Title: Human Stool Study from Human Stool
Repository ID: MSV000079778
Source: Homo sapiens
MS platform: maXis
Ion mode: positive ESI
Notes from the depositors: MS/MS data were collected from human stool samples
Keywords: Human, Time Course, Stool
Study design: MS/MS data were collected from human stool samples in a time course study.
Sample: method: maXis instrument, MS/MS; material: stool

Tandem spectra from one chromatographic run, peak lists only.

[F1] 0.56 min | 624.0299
VERY STRONG (70-100%) | 622.0289
MEDIUM (10-30%) | 540.0049
WEAK (0-10%) | 475.9940 477.9881 558.0159

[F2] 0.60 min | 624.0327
VERY STRONG (70-100%) | 622.0297
MEDIUM (10-30%) | 540.0049
WEAK (0-10%) | 393.9692 455.9876 475.9904 477.9878 558.0164

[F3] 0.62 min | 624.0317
VERY STRONG (70-100%) | 622.0291
MEDIUM (10-30%) | 540.0056
WEAK (0-10%) | 393.9712 455.9876 477.9890 558.0151

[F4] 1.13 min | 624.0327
VERY STRONG (70-100%) | 622.0293
MEDIUM (10-30%) | 540.0057
WEAK (0-10%) | 393.9702 455.9868 475.9916 477.9866 558.0168

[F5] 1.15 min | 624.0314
VERY STRONG (70-100%) | 622.0288
MEDIUM (10-30%) | 540.0047
WEAK (0-10%) | 393.9706 455.9861 477.9871 558.0173

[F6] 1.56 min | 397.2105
VERY STRONG (70-100%) | 272.1267
MEDIUM (10-30%) | 115.9589 158.9938 212.1063 212.9134 247.9358 267.9573 273.1278 298.9657 382.7938

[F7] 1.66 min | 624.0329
VERY STRONG (70-100%) | 622.0289
MEDIUM (10-30%) | 540.0051
WEAK (0-10%) | 393.9692 413.9752 475.9921 477.9881 558.0157

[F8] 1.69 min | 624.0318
VERY STRONG (70-100%) | 622.0286
MEDIUM (10-30%) | 540.0055
WEAK (0-10%) | 393.9705 415.9699 455.9851 475.9923 477.9883 558.0147

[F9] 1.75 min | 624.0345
VERY STRONG (70-100%) | 622.0294
MEDIUM (10-30%) | 540.0050
WEAK (0-10%) | 393.9684 475.9918 477.9866 558.0159

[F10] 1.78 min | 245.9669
VERY STRONG (70-100%) | 102.0935 124.0876 228.2305
STRONG (30-70%) | 61.8877 89.0018 110.9752 120.0791 134.9822 179.9703 204.1107

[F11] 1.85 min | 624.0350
VERY STRONG (70-100%) | 622.0291
MEDIUM (10-30%) | 540.0056
WEAK (0-10%) | 393.9706 475.9948 477.9889 558.0150

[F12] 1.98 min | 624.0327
VERY STRONG (70-100%) | 622.0287
MEDIUM (10-30%) | 540.0048
WEAK (0-10%) | 393.9692 455.9847 475.9921 477.9870 558.0159

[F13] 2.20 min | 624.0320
VERY STRONG (70-100%) | 622.0278
MEDIUM (10-30%) | 540.0057
WEAK (0-10%) | 393.9722 455.9861 475.9952 477.9899 558.0159

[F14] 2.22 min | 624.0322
VERY STRONG (70-100%) | 622.0286
MEDIUM (10-30%) | 540.0062
WEAK (0-10%) | 331.9547 393.9693 455.9874 475.9950 477.9902 558.0170 624.0310

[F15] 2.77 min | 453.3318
VERY STRONG (70-100%) | 187.0354
STRONG (30-70%) | 453.3319
MEDIUM (10-30%) | 141.1290 165.9866 188.0401 205.0460 301.2041 373.2096
WEAK (0-10%) | 153.9169 184.9536

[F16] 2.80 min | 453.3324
VERY STRONG (70-100%) | 187.0359
STRONG (30-70%) | 96.0902 453.3325
MEDIUM (10-30%) | 121.0656 160.9673 188.0398 250.1336 261.9874 425.8943 451.2434

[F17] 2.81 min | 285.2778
VERY STRONG (70-100%) | 117.9592 135.1175 157.1011 283.2044
STRONG (30-70%) | 109.1025 135.0790 199.1472 215.8850 220.8689 232.8667

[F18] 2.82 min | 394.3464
VERY STRONG (70-100%) | 394.3458
MEDIUM (10-30%) | 134.0971
WEAK (0-10%) | 112.0519 145.0258 146.0185 152.9934 184.9806 255.0935 323.2606 349.2375

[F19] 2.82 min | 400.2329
VERY STRONG (70-100%) | 115.9643 379.3184
STRONG (30-70%) | 117.9590 119.9583 142.9935 172.0750 186.0283 240.0945 285.0770 357.1502

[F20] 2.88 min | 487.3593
VERY STRONG (70-100%) | 487.3587
MEDIUM (10-30%) | 181.0545 319.7794 351.2519 485.3354
WEAK (0-10%) | 105.0794 137.0081 151.0363 286.1217 436.1576

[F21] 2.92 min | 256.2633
VERY STRONG (70-100%) | 256.2630
MEDIUM (10-30%) | 102.0773 117.9603 135.9661 158.9835 190.0025 192.8732 210.8864 228.8929 230.9018

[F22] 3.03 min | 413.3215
VERY STRONG (70-100%) | 413.3213
STRONG (30-70%) | 410.4705 411.4734
MEDIUM (10-30%) | 157.1218 170.0288 191.0061 242.2883 301.1453 324.2017 353.2463

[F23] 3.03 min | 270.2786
VERY STRONG (70-100%) | 270.2772
STRONG (30-70%) | 258.1963
MEDIUM (10-30%) | 119.0884 128.0653 131.0883 145.1031 149.0929 149.1382 157.0996 180.0555

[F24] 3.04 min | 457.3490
VERY STRONG (70-100%) | 457.3477
MEDIUM (10-30%) | 116.0703 121.0195 137.9893 147.1302 172.1322 176.1190 263.2144 290.0486 294.0706

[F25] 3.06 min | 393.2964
VERY STRONG (70-100%) | 149.0231
MEDIUM (10-30%) | 150.0259 158.9956 171.0308 174.9906 189.0059 198.9998
WEAK (0-10%) | 185.0082 191.0231 367.1896

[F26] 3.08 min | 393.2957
VERY STRONG (70-100%) | 149.0243
MEDIUM (10-30%) | 126.9673 150.0269 158.9883 159.0028 173.0112 174.9896 184.9875 189.0053 313.1655

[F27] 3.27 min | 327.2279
VERY STRONG (70-100%) | 327.2277
STRONG (30-70%) | 217.8928 220.8711 233.9002 243.8832
MEDIUM (10-30%) | 117.9592 192.8734 215.8873 235.8970 261.8901

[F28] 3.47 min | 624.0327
VERY STRONG (70-100%) | 622.0291
MEDIUM (10-30%) | 540.0065
WEAK (0-10%) | 393.9713 475.9944 477.9897 558.0134 624.0359

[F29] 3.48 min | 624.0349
VERY STRONG (70-100%) | 622.0291
MEDIUM (10-30%) | 540.0050
WEAK (0-10%) | 415.9720 455.9883 475.9914 477.9879 558.0179

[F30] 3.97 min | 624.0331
VERY STRONG (70-100%) | 622.0298
MEDIUM (10-30%) | 540.0060
WEAK (0-10%) | 393.9690 455.9867 475.9941 477.9882 558.0164 624.0332

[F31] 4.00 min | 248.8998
VERY STRONG (70-100%) | 115.9603
STRONG (30-70%) | 133.9707
MEDIUM (10-30%) | 113.9626 114.9659 192.9125
WEAK (0-10%) | 124.0864 131.9704 174.8994 183.9197 185.9606

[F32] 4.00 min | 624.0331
VERY STRONG (70-100%) | 622.0291
MEDIUM (10-30%) | 540.0048
WEAK (0-10%) | 477.9889 558.0164

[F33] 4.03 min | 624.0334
VERY STRONG (70-100%) | 622.0295
MEDIUM (10-30%) | 540.0046
WEAK (0-10%) | 393.9677 455.9862 475.9914 477.9893 558.0165

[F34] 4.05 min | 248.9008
VERY STRONG (70-100%) | 115.9598
STRONG (30-70%) | 133.9704
MEDIUM (10-30%) | 114.9617 116.9652
WEAK (0-10%) | 113.9671 131.9760 135.9749 150.9548 165.1197 173.9183

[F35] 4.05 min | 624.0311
VERY STRONG (70-100%) | 622.0290
MEDIUM (10-30%) | 540.0063
WEAK (0-10%) | 331.9544 393.9697 475.9922 477.9900 558.0170

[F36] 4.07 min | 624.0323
VERY STRONG (70-100%) | 622.0291
MEDIUM (10-30%) | 540.0054
WEAK (0-10%) | 393.9699 413.9767 455.9882 475.9942 477.9897 558.0165 624.0330

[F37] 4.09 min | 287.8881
VERY STRONG (70-100%) | 172.8609 226.8916
STRONG (30-70%) | 180.8873 190.8725 208.8827
MEDIUM (10-30%) | 131.9739 188.8763 198.8991 200.8686 201.0533

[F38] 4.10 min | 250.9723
VERY STRONG (70-100%) | 115.9598
MEDIUM (10-30%) | 113.9650 116.9637 133.9715
WEAK (0-10%) | 97.9937 131.9737 135.9077 156.8896 166.0047 204.9096

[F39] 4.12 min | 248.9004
VERY STRONG (70-100%) | 115.9599
STRONG (30-70%) | 133.9703
MEDIUM (10-30%) | 113.9619 131.9730
WEAK (0-10%) | 108.0692 112.9048 151.9827 174.9000 177.0146 224.9146

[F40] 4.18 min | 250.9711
VERY STRONG (70-100%) | 115.9598
STRONG (30-70%) | 133.9693
MEDIUM (10-30%) | 97.9947 113.9650 116.9616 131.9775 152.9509 174.9000
WEAK (0-10%) | 151.9823 203.9375

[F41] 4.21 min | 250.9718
VERY STRONG (70-100%) | 115.9604
STRONG (30-70%) | 133.9698
MEDIUM (10-30%) | 116.9613
WEAK (0-10%) | 97.9937 113.9633 117.9587 118.0015 131.9767 206.9747 213.1252

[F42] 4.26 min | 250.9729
VERY STRONG (70-100%) | 115.9597
MEDIUM (10-30%) | 113.9626 133.9710
WEAK (0-10%) | 52.0422 116.9643 131.9739 134.9731 150.9206 151.9795 229.9598

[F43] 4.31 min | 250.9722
VERY STRONG (70-100%) | 115.9606
STRONG (30-70%) | 133.9708
MEDIUM (10-30%) | 117.9971 188.9652
WEAK (0-10%) | 134.0048 134.9761 146.9737 190.1036 193.9959 206.9204

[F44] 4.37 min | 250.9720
VERY STRONG (70-100%) | 115.9602
STRONG (30-70%) | 133.9690
MEDIUM (10-30%) | 97.9918 113.9633 117.9561 153.9809 162.9378 213.9151
WEAK (0-10%) | 181.9114 184.2243

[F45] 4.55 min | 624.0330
VERY STRONG (70-100%) | 622.0291
MEDIUM (10-30%) | 540.0060
WEAK (0-10%) | 393.9691 475.9915 477.9893 558.0150

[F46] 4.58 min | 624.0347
VERY STRONG (70-100%) | 622.0293
MEDIUM (10-30%) | 540.0058
WEAK (0-10%) | 393.9693 415.9705 455.9867 475.9934 477.9897 558.0175

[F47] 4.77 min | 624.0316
VERY STRONG (70-100%) | 622.0288
MEDIUM (10-30%) | 540.0059
WEAK (0-10%) | 455.9883 475.9903 477.9889 558.0159

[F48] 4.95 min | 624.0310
VERY STRONG (70-100%) | 622.0291
MEDIUM (10-30%) | 540.0063
WEAK (0-10%) | 393.9698 455.9859 477.9885 558.0190

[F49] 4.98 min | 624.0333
VERY STRONG (70-100%) | 622.0287
MEDIUM (10-30%) | 540.0052
WEAK (0-10%) | 331.9523 393.9692 413.9761 455.9885 475.9919 477.9897 558.0151

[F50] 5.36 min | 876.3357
VERY STRONG (70-100%) | 188.0919
MEDIUM (10-30%) | 110.0619 111.0421 195.0826 201.0746 258.1038 334.1472 350.1394 615.9904 622.0298

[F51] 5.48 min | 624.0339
VERY STRONG (70-100%) | 622.0297
MEDIUM (10-30%) | 540.0052
WEAK (0-10%) | 393.9694 475.9930 477.9888 558.0173

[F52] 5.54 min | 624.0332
VERY STRONG (70-100%) | 622.0281
MEDIUM (10-30%) | 540.0049
WEAK (0-10%) | 393.9692 475.9941 477.9877 558.0148 624.0291

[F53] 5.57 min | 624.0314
VERY STRONG (70-100%) | 622.0294
MEDIUM (10-30%) | 540.0054
WEAK (0-10%) | 455.9862 477.9897 558.0166

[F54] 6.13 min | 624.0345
VERY STRONG (70-100%) | 622.0288
MEDIUM (10-30%) | 540.0045
WEAK (0-10%) | 393.9678 415.9719 475.9932 477.9874 558.0172

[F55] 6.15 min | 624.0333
VERY STRONG (70-100%) | 622.0292
MEDIUM (10-30%) | 540.0057
WEAK (0-10%) | 393.9684 413.9731 455.9883 475.9931 477.9909 558.0144 624.0345

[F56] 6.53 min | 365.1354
VERY STRONG (70-100%) | 365.1345
MEDIUM (10-30%) | 75.9672 121.0993 175.1394 243.0988 307.1738 325.2115 327.0146 327.1501 349.3219

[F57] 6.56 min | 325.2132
VERY STRONG (70-100%) | 325.2125
MEDIUM (10-30%) | 121.1020 149.0208 149.1294 150.0233 153.1264 233.9046 248.9906 263.2052 323.1911

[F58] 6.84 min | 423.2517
VERY STRONG (70-100%) | 173.0093 174.9886
STRONG (30-70%) | 158.9974 184.9846 185.0100 189.0057 190.9988 341.1994 359.2089 421.3222

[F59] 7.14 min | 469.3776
VERY STRONG (70-100%) | 287.1738 469.3781
MEDIUM (10-30%) | 104.9727 467.5330
WEAK (0-10%) | 203.1434 227.0391 241.0565 285.1577 396.1545 467.3696

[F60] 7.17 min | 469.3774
VERY STRONG (70-100%) | 469.3784
STRONG (30-70%) | 104.9721 287.1720
MEDIUM (10-30%) | 185.0077 288.1751
WEAK (0-10%) | 185.8875 191.9967 223.0999 286.9665 287.2267
